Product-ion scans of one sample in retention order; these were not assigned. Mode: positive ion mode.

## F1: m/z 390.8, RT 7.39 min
111.3 [18]
112.6 [27]
148.2 [22]
148.9 [1000]
162.8 [15]
166.6 [576]
259.6 [21]
260.4 [265]
278.0 [159]
278.7 [805]
319.1 [10]
320.1 [11]

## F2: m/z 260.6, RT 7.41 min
84.7 [29]
127.9 [13]
172.6 [302]
188.0 [20]
189.2 [109]
190.4 [1000]
192.0 [15]
204.4 [63]
206.8 [40]
208.2 [180]
215.9 [12]
217.4 [12]
219.1 [21]
221.1 [37]
222.4 [17]
224.6 [12]
227.5 [15]
232.4 [16]
244.9 [13]
260.8 [17]

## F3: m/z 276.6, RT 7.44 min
178.3 [15]
187.5 [17]
188.6 [750]
191.0 [17]
202.7 [23]
204.1 [59]
205.1 [106]
206.3 [1000]
220.4 [101]
224.2 [21]
232.2 [12]
235.1 [16]
258.8 [44]

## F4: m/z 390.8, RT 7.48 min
112.6 [32]
148.1 [12]
148.8 [1000]
163.1 [11]
164.6 [23]
166.6 [494]
259.0 [22]
260.3 [192]
277.9 [16]
278.6 [814]

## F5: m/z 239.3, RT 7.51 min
110.7 [131]
116.4 [94]
132.3 [50]
162.7 [1000]
167.5 [36]
179.0 [78]
201.1 [80]
203.0 [85]
204.3 [125]
206.7 [140]
208.9 [29]
212.8 [188]
219.6 [65]
221.7 [104]
224.3 [385]

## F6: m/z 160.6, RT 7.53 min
118.7 [59]
127.6 [58]
128.7 [1000]
131.6 [196]
132.7 [154]
139.5 [63]
142.8 [322]
146.5 [35]
152.6 [297]
153.5 [296]
160.9 [644]

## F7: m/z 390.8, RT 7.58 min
112.1 [11]
112.7 [27]
148.3 [14]
148.9 [1000]
166.6 [502]
256.9 [12]
258.3 [18]
259.7 [10]
260.4 [157]
277.8 [25]
278.7 [766]

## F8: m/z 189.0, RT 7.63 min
99.0 [31]
126.7 [46]
144.6 [44]
146.7 [138]
152.4 [123]
153.3 [93]
155.6 [37]
156.6 [291]
159.6 [239]
160.7 [677]
164.4 [138]
170.4 [112]
173.4 [127]
174.6 [1000]
177.1 [70]
178.5 [375]
182.2 [11]
188.6 [385]

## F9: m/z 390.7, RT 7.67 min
112.4 [50]
148.8 [1000]
162.7 [22]
166.7 [474]
259.0 [31]
260.3 [156]
277.3 [12]
278.6 [718]
373.3 [14]
376.4 [18]

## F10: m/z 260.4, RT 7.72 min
172.6 [256]
173.8 [22]
186.4 [13]
189.1 [53]
190.3 [1000]
191.0 [20]
204.2 [48]
208.3 [119]
215.9 [20]
224.3 [69]
232.4 [27]
243.0 [23]
249.2 [10]
260.6 [21]

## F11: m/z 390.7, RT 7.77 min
112.7 [12]
148.9 [1000]
165.3 [13]
166.6 [484]
258.0 [20]
259.8 [90]
260.6 [128]
277.8 [35]
278.6 [670]
337.3 [12]
390.6 [13]

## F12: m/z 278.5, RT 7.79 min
149.1 [219]
166.6 [321]
188.7 [574]
189.6 [657]
190.7 [500]
192.8 [74]
203.9 [183]
204.6 [114]
206.6 [121]
207.5 [1000]
208.4 [537]
209.6 [119]
218.6 [213]
220.8 [232]
222.6 [183]
224.9 [135]
226.1 [46]
232.6 [109]
237.4 [192]
260.6 [458]
261.2 [67]
264.6 [150]
278.3 [108]

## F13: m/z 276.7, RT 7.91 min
160.6 [11]
188.0 [97]
188.7 [600]
201.5 [19]
205.5 [185]
206.4 [1000]
217.8 [13]
220.4 [180]
224.5 [28]
240.7 [13]
251.8 [12]
258.7 [13]
276.4 [19]
277.1 [29]

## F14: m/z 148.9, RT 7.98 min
60.6 [91]
72.7 [100]
92.9 [78]
116.1 [97]
116.7 [898]
120.8 [188]
131.7 [165]
133.6 [126]
134.5 [336]
145.6 [52]
148.9 [1000]

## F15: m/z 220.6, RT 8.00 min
136.7 [28]
137.9 [26]
147.7 [34]
158.9 [50]
173.6 [241]
177.5 [116]
178.5 [39]
188.0 [26]
188.6 [675]
191.2 [106]
192.3 [70]
193.4 [22]
194.3 [23]
195.6 [43]
201.5 [18]
202.3 [35]
205.3 [204]
206.4 [1000]
209.2 [29]
218.7 [121]
220.3 [10]

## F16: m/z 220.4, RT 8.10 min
132.5 [207]
142.9 [207]
160.6 [181]
162.4 [71]
173.7 [1000]
175.7 [275]
177.3 [938]
178.1 [81]
184.0 [107]
187.5 [298]
188.6 [814]
191.7 [651]
192.4 [83]
194.4 [265]
195.3 [181]
202.4 [114]
205.6 [748]
206.4 [925]

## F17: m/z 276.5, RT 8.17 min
131.9 [17]
178.4 [44]
184.9 [40]
186.7 [54]
188.6 [836]
195.6 [15]
204.7 [68]
205.4 [253]
206.4 [1000]
214.8 [13]
218.3 [15]
220.4 [225]
223.2 [97]
240.3 [27]
244.5 [37]
246.3 [15]
259.1 [30]

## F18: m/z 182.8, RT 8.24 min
126.7 [126]
154.0 [45]
154.7 [1000]
164.7 [12]
182.8 [133]

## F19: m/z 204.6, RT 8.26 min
110.7 [50]
119.7 [78]
148.8 [46]
159.7 [63]
162.7 [128]
165.2 [26]
166.0 [221]
168.7 [79]
172.8 [166]
175.7 [26]
176.6 [81]
177.5 [81]
178.8 [75]
179.8 [74]
180.6 [36]
186.1 [80]
186.7 [105]
188.2 [73]
189.7 [279]
190.4 [1000]
204.5 [253]

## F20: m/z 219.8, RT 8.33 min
53.6 [205]
114.0 [92]
145.6 [86]
161.3 [188]
173.6 [1000]
174.7 [83]
175.7 [110]
176.4 [565]
177.4 [259]
178.5 [177]
184.4 [214]
189.6 [136]
191.3 [564]
192.2 [118]
195.2 [483]
205.4 [256]
206.5 [49]
208.9 [33]
219.6 [432]

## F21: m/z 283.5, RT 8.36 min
94.8 [81]
139.4 [157]
195.5 [384]
203.5 [35]
212.6 [146]
213.5 [1000]
220.8 [57]
227.7 [28]
236.8 [251]
251.8 [64]
264.0 [215]
265.0 [192]
283.6 [212]

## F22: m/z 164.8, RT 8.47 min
104.8 [57]
107.4 [50]
108.5 [38]
120.8 [98]
122.9 [95]
131.8 [22]
132.6 [1000]
133.5 [274]
145.8 [142]
146.8 [433]
149.5 [247]
150.6 [238]
165.0 [182]

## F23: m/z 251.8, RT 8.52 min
85.5 [29]
148.8 [66]
162.8 [113]
163.8 [16]
171.5 [28]
172.4 [16]
176.8 [12]
180.6 [69]
192.0 [24]
197.3 [62]
200.1 [11]
218.6 [24]
219.6 [1000]
220.7 [26]
221.6 [43]
222.2 [66]
231.1 [14]
233.3 [181]
234.4 [22]
235.7 [108]
237.1 [327]
237.7 [113]
251.9 [73]

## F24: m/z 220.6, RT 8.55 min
148.2 [30]
156.8 [70]
162.5 [77]
166.9 [78]
173.6 [358]
175.5 [39]
176.8 [13]
177.6 [73]
178.9 [25]
184.5 [391]
187.3 [39]
188.6 [577]
189.4 [67]
191.4 [196]
192.7 [26]
195.6 [111]
201.8 [44]
203.3 [49]
205.6 [229]
206.4 [1000]
220.9 [95]

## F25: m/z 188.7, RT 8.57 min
99.7 [25]
126.1 [28]
130.5 [93]
144.6 [62]
146.6 [59]
152.5 [102]
155.9 [26]
156.7 [263]
158.1 [38]
160.5 [790]
164.5 [99]
169.7 [91]
170.8 [305]
171.7 [27]
174.0 [160]
174.6 [1000]
178.4 [570]
180.3 [93]
188.7 [312]

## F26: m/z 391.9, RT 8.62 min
112.5 [82]
148.1 [12]
148.9 [1000]
166.7 [437]
167.8 [13]
257.7 [20]
258.6 [22]
260.2 [347]
277.5 [30]
278.6 [832]
279.7 [44]

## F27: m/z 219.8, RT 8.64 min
131.2 [112]
162.4 [66]
171.1 [188]
173.5 [1000]
174.5 [78]
175.2 [66]
177.6 [305]
186.5 [71]
187.6 [53]
189.8 [82]
190.7 [190]
192.7 [535]
194.0 [54]
195.4 [31]
198.9 [42]
201.7 [185]
202.3 [110]
204.6 [21]
205.5 [171]
209.4 [122]
219.8 [513]

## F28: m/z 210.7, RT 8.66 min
70.5 [290]
108.9 [379]
148.8 [1000]
152.9 [45]
164.5 [498]
174.8 [476]
177.7 [216]
192.3 [299]
193.1 [50]
196.4 [472]
210.7 [833]

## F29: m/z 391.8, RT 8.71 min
111.9 [12]
112.6 [74]
148.9 [1000]
149.9 [25]
166.6 [548]
167.8 [26]
257.8 [15]
259.3 [35]
260.3 [370]
261.3 [10]
278.6 [949]
279.6 [54]

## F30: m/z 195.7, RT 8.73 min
83.9 [46]
139.5 [99]
153.6 [153]
158.7 [256]
160.2 [573]
162.6 [277]
163.6 [829]
165.2 [110]
166.6 [384]
167.6 [307]
169.1 [1000]
174.8 [15]
176.3 [437]
177.3 [41]
177.9 [21]
179.5 [81]
180.6 [516]
181.4 [481]
195.8 [77]

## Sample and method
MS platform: LCQ Advantage
Sample: treatment: untreated; run type: medium control
Dataset: Biofilm inhibitor taurolithocholic acid alters colony morphology, specialized metabolism, and virulence of Pseudomonas aeruginosa
